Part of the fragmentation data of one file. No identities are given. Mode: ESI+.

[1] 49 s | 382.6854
-----
382.6854; 100
-----

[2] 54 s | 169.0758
-----
169.0758; 100
-----

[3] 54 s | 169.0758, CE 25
-----
70.0656; 2
169.0757; 100
-----

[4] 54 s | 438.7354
-----
438.7354; 100
-----

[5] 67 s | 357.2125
-----
357.2125; 100
-----

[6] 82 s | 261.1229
-----
261.1230; 100
-----

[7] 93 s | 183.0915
-----
181.0969; 2
183.0914; 100
-----

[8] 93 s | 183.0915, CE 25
-----
183.0574; 1
183.0914; 100
183.1176; 1
183.1256; 1
-----

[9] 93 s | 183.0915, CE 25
-----
183.0573; 1
183.0914; 100
183.1254; 1
-----

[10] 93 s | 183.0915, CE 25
-----
70.0658; 1
183.0915; 100
-----

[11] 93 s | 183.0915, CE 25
-----
70.0656; 1
183.0913; 100
-----

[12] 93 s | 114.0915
-----
114.0915; 100
-----

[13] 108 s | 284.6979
-----
197.1282; 100
198.1317; 12
-----

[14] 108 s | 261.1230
-----
261.1229; 100
-----

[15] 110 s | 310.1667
-----
197.1282; 100
198.1317; 12
284.1964; 78
284.6979; 24
285.1992; 5
-----

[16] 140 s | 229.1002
-----
229.1002; 100
-----

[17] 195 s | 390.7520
-----
390.7520; 100
-----

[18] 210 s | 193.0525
-----
193.0525; 100
-----

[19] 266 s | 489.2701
-----
489.2700; 100
-----

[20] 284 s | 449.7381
-----
225.0423; 77
226.0461; 8
227.0394; 26
374.6880; 100
375.6891; 17
-----

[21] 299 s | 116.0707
-----
116.0706; 100
-----

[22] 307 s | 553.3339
-----
553.3340; 100
-----

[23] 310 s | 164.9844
-----
162.9890; 6
164.9844; 100
-----

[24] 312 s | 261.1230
-----
261.1229; 100
-----

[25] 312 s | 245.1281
-----
245.1281; 100
-----

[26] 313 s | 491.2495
-----
491.2511; 100
-----

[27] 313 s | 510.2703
-----
510.2701; 100
-----

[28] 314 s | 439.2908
-----
439.2910; 100
-----

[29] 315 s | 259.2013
-----
259.2013; 100
-----

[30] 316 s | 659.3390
-----
659.3388; 100
-----
